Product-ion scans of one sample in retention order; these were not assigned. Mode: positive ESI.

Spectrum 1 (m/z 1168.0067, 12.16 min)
-----
• 83.0814:6.8%
• 95.0453:6.5%
• 111.0442:7.7%
• 123.1157:12.1%
• 257.7339:3.5%
• 453.9006:6.6%
• 891.8019:3.5%
• 892.7914:8.6%
• 955.7348:3.9%
• 1167.9999:100.0%
-----

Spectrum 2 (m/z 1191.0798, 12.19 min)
-----
• 95.0497:32.4%
• 95.0836:26.4%
• 349.2711:18.0%
• 377.2975:19.3%
• 651.5596:12.4%
• 889.7806:95.8%
• 917.8168:100.0%
• 918.8091:16.1%
• 1174.0438:51.2%
• 1191.0726:31.2%
-----

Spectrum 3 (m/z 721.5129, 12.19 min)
-----
• 43.0674:5.4%
• 59.0612:100.0%
• 84.9086:8.1%
• 147.1223:6.1%
• 226.1471:5.2%
• 472.5146:17.9%
• 574.8979:28.2%
• 663.4825:10.6%
• 668.6569:5.3%
• 669.1058:8.9%
-----

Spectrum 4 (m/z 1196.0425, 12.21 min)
-----
• 558.7891:6.8%
• 564.2057:7.8%
• 599.0833:5.3%
• 731.4237:13.0%
• 785.3381:6.9%
• 841.3835:7.0%
• 892.7867:5.4%
• 921.8170:6.7%
• 1178.0707:6.6%
• 1196.0361:100.0%
-----

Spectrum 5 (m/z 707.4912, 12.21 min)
-----
• 41.9407:14.1%
• 45.0457:100.0%
• 176.9522:8.4%
• 270.1502:6.8%
• 314.0103:8.0%
• 356.7139:8.5%
• 383.3315:7.8%
• 607.4579:7.7%
• 622.2980:14.7%
• 669.3584:6.7%
-----

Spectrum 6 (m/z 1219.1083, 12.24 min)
-----
• 45.0443:17.2%
• 95.0499:33.2%
• 95.0792:7.1%
• 111.0425:9.0%
• 349.2765:8.2%
• 651.5560:9.0%
• 684.6818:8.3%
• 917.8154:100.0%
• 918.8167:14.9%
• 945.8397:40.3%
-----

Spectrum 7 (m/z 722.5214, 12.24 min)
-----
• 59.0626:100.0%
• 60.0753:13.8%
• 71.0206:13.1%
• 306.8113:10.8%
• 367.3186:41.4%
• 399.3983:9.1%
• 551.3098:40.9%
• 581.4153:8.7%
• 607.3912:41.4%
• 663.4520:53.5%
-----

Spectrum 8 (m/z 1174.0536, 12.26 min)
-----
• 43.0177:24.2%
• 111.0405:46.9%
• 297.0650:41.5%
• 607.2928:22.5%
• 679.5782:34.2%
• 705.9104:23.2%
• 861.7747:28.4%
• 889.7783:100.0%
• 917.8331:85.5%
• 1174.0510:38.9%
-----

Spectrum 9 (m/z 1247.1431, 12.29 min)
-----
• 95.0492:19.2%
• 111.0438:4.0%
• 217.9336:4.2%
• 260.2328:3.8%
• 620.4428:3.4%
• 679.5864:3.6%
• 945.8493:100.0%
• 946.0689:7.1%
• 946.8578:11.6%
• 946.9578:3.6%
-----

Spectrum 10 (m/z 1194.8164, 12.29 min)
-----
• 563.2330:25.0%
• 675.3493:36.0%
• 729.3140:19.5%
• 785.3489:19.6%
• 787.4885:20.1%
• 841.4125:32.6%
• 890.7740:19.8%
• 891.7901:19.0%
• 919.8444:22.1%
• 1194.8164:100.0%
-----

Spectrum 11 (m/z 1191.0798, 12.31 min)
-----
• 55.0636:16.8%
• 95.0458:22.2%
• 211.8095:15.8%
• 349.2700:32.4%
• 499.6790:14.3%
• 651.5369:13.1%
• 889.7866:94.4%
• 891.5453:13.8%
• 917.8241:100.0%
• 917.9173:18.1%
-----

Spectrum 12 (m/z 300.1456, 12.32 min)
-----
• 77.0467:2.9%
• 78.0316:9.6%
• 93.0582:13.6%
• 93.0883:3.5%
• 106.0657:100.0%
• 107.0646:3.8%
• 108.8766:3.0%
• 137.0033:10.1%
• 159.0878:3.5%
• 181.7830:3.0%
-----

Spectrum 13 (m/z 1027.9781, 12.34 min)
-----
• 95.0879:9.8%
• 145.1108:10.6%
• 179.1776:7.7%
• 193.1951:12.3%
• 287.2713:7.7%
• 369.3481:11.8%
• 695.7005:68.0%
• 739.6791:23.6%
• 983.9892:100.0%
• 1027.9644:46.2%
-----

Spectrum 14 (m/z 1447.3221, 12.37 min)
-----
• 43.0636:19.8%
• 349.2823:19.8%
• 784.7145:18.1%
• 889.7767:100.0%
• 890.7574:24.2%
• 917.8158:33.4%
• 917.8806:19.1%
• 977.6276:26.8%
• 1146.0183:37.0%
• 1174.0555:44.9%
-----

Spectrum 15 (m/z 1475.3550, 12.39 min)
-----
• 377.2975:32.1%
• 543.6093:14.6%
• 889.7928:39.7%
• 890.7859:30.1%
• 917.8147:100.0%
• 917.9278:16.7%
• 918.8905:16.2%
• 945.8497:15.0%
• 1174.0370:32.2%
• 1175.0596:14.9%
-----

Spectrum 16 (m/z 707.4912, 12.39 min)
-----
• 45.0443:100.0%
• 166.0701:14.1%
• 166.1388:6.3%
• 271.0598:6.8%
• 358.9238:6.2%
• 368.1122:18.1%
• 421.4478:6.6%
• 495.4335:7.3%
• 607.4020:11.6%
• 609.3702:6.5%
-----

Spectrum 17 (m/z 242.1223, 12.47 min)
-----
• 77.0350:15.1%
• 79.0540:16.3%
• 80.0475:6.4%
• 81.0660:5.1%
• 91.0165:11.1%
• 91.0506:8.3%
• 106.0620:100.0%
• 132.0567:11.6%
• 166.0284:11.1%
• 169.8584:8.5%
-----

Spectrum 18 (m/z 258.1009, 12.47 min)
-----
• 77.0424:3.7%
• 78.0373:9.7%
• 90.0883:3.7%
• 93.0554:8.6%
• 106.0640:100.0%
• 106.1311:3.7%
• 133.0336:3.7%
• 179.0134:4.5%
• 194.0453:10.9%
• 258.1013:24.4%
-----

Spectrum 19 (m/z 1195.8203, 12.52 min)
-----
• 117.9699:17.7%
• 620.1564:26.2%
• 675.3563:37.5%
• 729.2825:69.4%
• 731.3945:30.1%
• 731.4399:20.9%
• 785.3215:31.2%
• 898.4829:16.4%
• 955.5064:28.9%
• 1195.8073:100.0%
-----

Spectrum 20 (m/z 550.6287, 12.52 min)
-----
• 60.0798:21.1%
• 84.0854:5.0%
• 316.9495:4.4%
• 333.7260:6.2%
• 383.9046:4.4%
• 401.1675:4.5%
• 440.3568:4.4%
• 505.2269:5.4%
• 517.2270:5.1%
• 550.6306:100.0%
-----

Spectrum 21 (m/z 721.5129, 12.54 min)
-----
• 59.0615:100.0%
• 78.0511:6.4%
• 329.0067:3.8%
• 397.2675:21.2%
• 514.0311:16.1%
• 541.4813:4.8%
• 607.4070:5.2%
• 663.4778:13.4%
• 686.2113:5.6%
• 700.0177:4.5%
-----

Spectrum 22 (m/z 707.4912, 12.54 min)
-----
• 45.0447:100.0%
• 359.9259:16.3%
• 369.9660:4.8%
• 430.4112:10.6%
• 436.0430:9.6%
• 495.2524:6.9%
• 551.3209:6.5%
• 583.0801:7.1%
• 607.4069:7.8%
• 663.4472:5.5%
-----

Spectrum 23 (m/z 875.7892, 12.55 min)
-----
• 98.1035:19.7%
• 121.0987:22.6%
• 263.2383:26.7%
• 575.5146:100.0%
• 576.5228:48.6%
• 578.5251:28.6%
• 601.5248:40.0%
• 602.5140:93.5%
• 603.5410:26.4%
• 618.6583:22.3%
-----

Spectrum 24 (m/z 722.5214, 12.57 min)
-----
• 59.0616:100.0%
• 60.0821:24.3%
• 111.1106:8.9%
• 163.1194:10.1%
• 398.2746:7.2%
• 402.8382:11.1%
• 607.3886:12.8%
• 663.4445:10.5%
• 663.4941:6.9%
• 670.5778:6.6%
-----

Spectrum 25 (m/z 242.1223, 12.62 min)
-----
• 43.0428:12.7%
• 66.0340:6.8%
• 79.0571:6.5%
• 80.0535:8.2%
• 92.0527:13.2%
• 93.0563:8.1%
• 106.0657:100.0%
• 107.0718:9.1%
• 143.9623:12.5%
• 172.9934:8.7%
-----

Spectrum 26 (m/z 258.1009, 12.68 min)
-----
• 58.0617:96.5%
• 92.9215:19.0%
• 93.0740:13.2%
• 106.0665:100.0%
• 106.1034:12.5%
• 117.0516:11.6%
• 121.0880:38.8%
• 155.1797:11.6%
• 241.0171:22.3%
• 246.7488:12.4%
-----

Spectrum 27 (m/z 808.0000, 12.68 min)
-----
• 144.1282:17.2%
• 154.1652:16.3%
• 300.9127:16.4%
• 303.2554:15.7%
• 414.7072:23.6%
• 565.6161:14.2%
• 648.1798:25.9%
• 656.0027:19.9%
• 675.9760:18.4%
• 808.0026:100.0%
-----

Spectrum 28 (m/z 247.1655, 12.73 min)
-----
• 42.0387:35.8%
• 43.0323:17.1%
• 43.0522:16.1%
• 124.0836:100.0%
• 124.1161:16.9%
• 144.9773:14.8%
• 166.1474:10.9%
• 173.0827:31.0%
• 173.1660:12.2%
• 206.1302:17.9%
-----

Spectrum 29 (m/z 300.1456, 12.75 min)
-----
• 45.0415:13.5%
• 87.0602:34.4%
• 93.0591:100.0%
• 106.0623:34.4%
• 108.0858:17.3%
• 129.9843:14.3%
• 137.0120:20.0%
• 149.9755:16.2%
• 294.7160:17.8%
• 300.1467:40.4%
-----

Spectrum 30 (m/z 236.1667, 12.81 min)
-----
• 48.0476:9.5%
• 56.0482:100.0%
• 59.0372:12.2%
• 61.0124:9.4%
• 104.0221:13.1%
• 108.1335:12.1%
• 114.8723:14.7%
• 210.9916:9.3%
• 215.9357:15.3%
• 215.9768:10.3%
-----

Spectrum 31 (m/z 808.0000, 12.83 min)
-----
• 96.0382:18.8%
• 180.1454:14.3%
• 282.8423:18.3%
• 402.7805:16.9%
• 583.9126:17.7%
• 591.8948:16.2%
• 675.9899:32.1%
• 695.3441:14.4%
• 730.7634:21.4%
• 807.9923:100.0%
-----

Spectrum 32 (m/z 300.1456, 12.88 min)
-----
• 65.0382:16.9%
• 93.0594:100.0%
• 93.0873:20.1%
• 93.1249:10.8%
• 106.0634:56.2%
• 108.9877:19.3%
• 151.9893:17.8%
• 225.1215:12.5%
• 225.9034:10.2%
• 300.1427:30.4%
-----

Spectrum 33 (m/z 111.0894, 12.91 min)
-----
• 43.0534:38.8%
• 54.0352:100.0%
• 54.0578:16.3%
• 70.0667:71.5%
• 71.0223:11.0%
-----

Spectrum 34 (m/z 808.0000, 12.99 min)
-----
• 108.9115:12.6%
• 143.1553:20.6%
• 306.8670:9.3%
• 387.0870:9.5%
• 442.7847:20.4%
• 494.0450:9.1%
• 543.9412:14.3%
• 750.8781:16.6%
• 763.4742:11.4%
• 807.9943:100.0%
-----

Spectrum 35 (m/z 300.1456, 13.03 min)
-----
• 56.9768:3.7%
• 69.0720:14.2%
• 93.0554:39.2%
• 93.1112:4.2%
• 106.0646:100.0%
• 106.1330:4.7%
• 106.8827:6.6%
• 197.8531:3.8%
• 205.0764:3.9%
• 208.0517:16.8%
-----

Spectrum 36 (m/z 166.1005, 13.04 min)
-----
• 42.0320:49.3%
• 42.0472:23.3%
• 63.9500:14.4%
• 77.0360:100.0%
• 77.0734:14.8%
• 95.0679:25.8%
• 107.0600:60.3%
• 123.9842:11.7%
• 124.0853:35.2%
• 149.8383:11.6%
-----

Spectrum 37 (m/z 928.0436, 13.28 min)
-----
• 56.8980:13.0%
• 121.0536:24.9%
• 190.9332:12.1%
• 317.9833:16.1%
• 344.7898:15.5%
• 493.8531:18.2%
• 544.2770:16.0%
• 594.7042:12.9%
• 807.9911:100.0%
• 808.1190:12.2%
-----

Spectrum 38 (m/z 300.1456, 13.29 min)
-----
• 92.0447:5.6%
• 93.0645:28.4%
• 93.1236:5.1%
• 106.0624:100.0%
• 106.0961:9.4%
• 106.9777:8.7%
• 121.0153:16.7%
• 147.0191:12.1%
• 211.0416:8.3%
• 300.1426:15.9%
-----

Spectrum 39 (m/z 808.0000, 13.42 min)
-----
• 137.9478:11.8%
• 155.1345:10.4%
• 168.8490:11.2%
• 245.9308:25.2%
• 280.3517:12.5%
• 307.9853:15.1%
• 561.6498:11.5%
• 567.6194:12.0%
• 665.1019:17.0%
• 808.0024:100.0%
-----

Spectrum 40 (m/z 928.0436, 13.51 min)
-----
• 84.0852:6.5%
• 448.0146:14.2%
• 461.3338:6.5%
• 469.1675:9.9%
• 509.0178:8.7%
• 599.2468:6.7%
• 792.2939:19.0%
• 808.0017:100.0%
• 808.1373:8.7%
• 870.9103:13.1%
-----

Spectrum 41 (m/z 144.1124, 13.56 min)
-----
• 55.0374:17.3%
• 59.0586:65.1%
• 67.9937:15.5%
• 115.0509:100.0%
• 139.8977:15.5%
• 141.0482:15.4%
-----

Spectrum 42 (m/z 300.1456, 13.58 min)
-----
• 80.0454:13.3%
• 93.0561:100.0%
• 106.0693:81.4%
• 147.0238:17.4%
• 150.0401:16.5%
• 156.9572:59.8%
• 180.0893:29.3%
• 202.1252:25.2%
• 252.1040:13.9%
• 260.1071:11.7%
-----

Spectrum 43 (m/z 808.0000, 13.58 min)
-----
• 183.9482:7.8%
• 214.8887:9.5%
• 324.0649:6.7%
• 339.3400:6.3%
• 362.9682:9.0%
• 413.4556:11.9%
• 428.1763:12.1%
• 564.7584:8.6%
• 675.9572:18.4%
• 808.0034:100.0%
-----

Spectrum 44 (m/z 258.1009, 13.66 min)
-----
• 92.0533:33.2%
• 93.0617:15.4%
• 104.9734:10.8%
• 106.0680:100.0%
• 106.1419:10.9%
• 129.8436:11.3%
• 147.0810:22.5%
• 206.9315:10.9%
• 230.1681:30.4%
• 258.0977:45.5%
-----

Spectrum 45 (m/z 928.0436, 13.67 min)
-----
• 103.8465:7.7%
• 121.0499:100.0%
• 363.1920:7.7%
• 411.6595:10.1%
• 776.5059:20.3%
• 793.1829:20.3%
• 807.9891:27.2%
• 808.0845:10.7%
• 811.6776:11.4%
• 834.5223:9.1%
-----

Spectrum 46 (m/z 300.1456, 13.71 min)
-----
• 67.0367:30.4%
• 79.0570:13.6%
• 80.8772:7.4%
• 93.0507:13.0%
• 106.0625:100.0%
• 106.1353:7.6%
• 108.9726:12.1%
• 110.1438:7.5%
• 219.7495:10.1%
• 246.0096:7.5%
-----

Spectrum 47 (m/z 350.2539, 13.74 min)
-----
• 87.0659:30.9%
• 115.0937:100.0%
• 133.0840:26.0%
• 141.1771:8.7%
• 170.0824:11.9%
• 267.1045:8.7%
• 284.0826:10.0%
• 296.7060:16.5%
• 310.8541:9.1%
• 329.1412:10.2%
-----

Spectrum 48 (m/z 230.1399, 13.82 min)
-----
• 42.0355:28.0%
• 53.0366:34.6%
• 69.0707:43.1%
• 90.0583:15.2%
• 91.0325:45.5%
• 91.0546:32.9%
• 93.0627:23.1%
• 107.0587:100.0%
• 131.0607:36.9%
• 213.1078:51.7%
-----

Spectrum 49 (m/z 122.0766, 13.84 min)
-----
• 40.0172:100.0%
• 42.0295:9.8%
• 57.0422:21.7%
• 67.0284:40.0%
• 67.0449:41.9%
• 77.0360:40.7%
• 90.0411:40.6%
• 90.1074:11.0%
• 93.1000:8.1%
• 106.0612:60.8%
-----

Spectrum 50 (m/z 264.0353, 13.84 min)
-----
• 43.0645:17.8%
• 48.9525:11.4%
• 66.0414:23.9%
• 79.0572:12.1%
• 79.9186:11.1%
• 93.0599:63.4%
• 94.0628:50.6%
• 106.0613:100.0%
• 175.1080:11.0%
• 246.0137:32.3%
-----

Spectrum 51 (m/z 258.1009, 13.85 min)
-----
• 93.0601:58.8%
• 94.0721:16.0%
• 102.0628:32.4%
• 106.0683:100.0%
• 146.0677:23.1%
• 171.1268:19.4%
• 194.0383:28.4%
• 200.1196:17.5%
• 238.8930:21.1%
• 239.0974:33.2%
-----

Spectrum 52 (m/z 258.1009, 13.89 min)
-----
• 52.0295:13.7%
• 65.0369:12.3%
• 65.0617:16.2%
• 93.0558:68.0%
• 93.0726:31.9%
• 106.0649:100.0%
• 124.0783:19.3%
• 133.0266:13.9%
• 224.8792:18.5%
• 258.0984:12.6%
-----

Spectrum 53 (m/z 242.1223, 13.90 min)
-----
• 55.0577:12.6%
• 78.0344:35.8%
• 106.0627:100.0%
• 178.0543:12.2%
• 178.1008:13.8%
• 196.0802:6.2%
• 198.1013:15.7%
• 202.1662:6.9%
• 210.8828:6.3%
• 242.1237:10.8%
-----

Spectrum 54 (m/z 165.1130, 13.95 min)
-----
• 42.0357:100.0%
• 42.0528:15.4%
• 53.0152:29.6%
• 66.0386:22.1%
• 67.0277:13.6%
• 83.0538:15.8%
• 89.9071:14.2%
• 107.0560:24.6%
• 123.0895:56.9%
• 149.0446:14.2%
-----

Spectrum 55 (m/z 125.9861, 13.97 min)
-----
• 43.0265:36.9%
• 49.6433:10.1%
• 68.0245:100.0%
• 68.0736:9.7%
• 71.3649:8.6%
• 80.1169:23.4%
• 84.1640:9.9%
• 86.8035:9.7%
• 102.3446:10.3%
-----

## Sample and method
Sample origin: Rattus norvegicus
Study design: Rats were fed diets differing in starch type (control amylopectin starch, high-amylose resistant starch, whole grain waxy flour, whole grain high-amylose flour). Plasma metabolites, especially indoles and bile salts that gut microbiota may modify, were profiled by mass spectrometry.
Sample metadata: treatment: whole grain waxy flour control; group: pooled sample per diet group; method: lipidomics CSH MS/MS positive; material: plasma
Project: Metabolomics Workbench ST000343 - GNPS - Modification of metabolites by gut microbiota in response to diet
Tags: Metabolomics Workbench, ST000343, Case-Control (3 groups)
Repository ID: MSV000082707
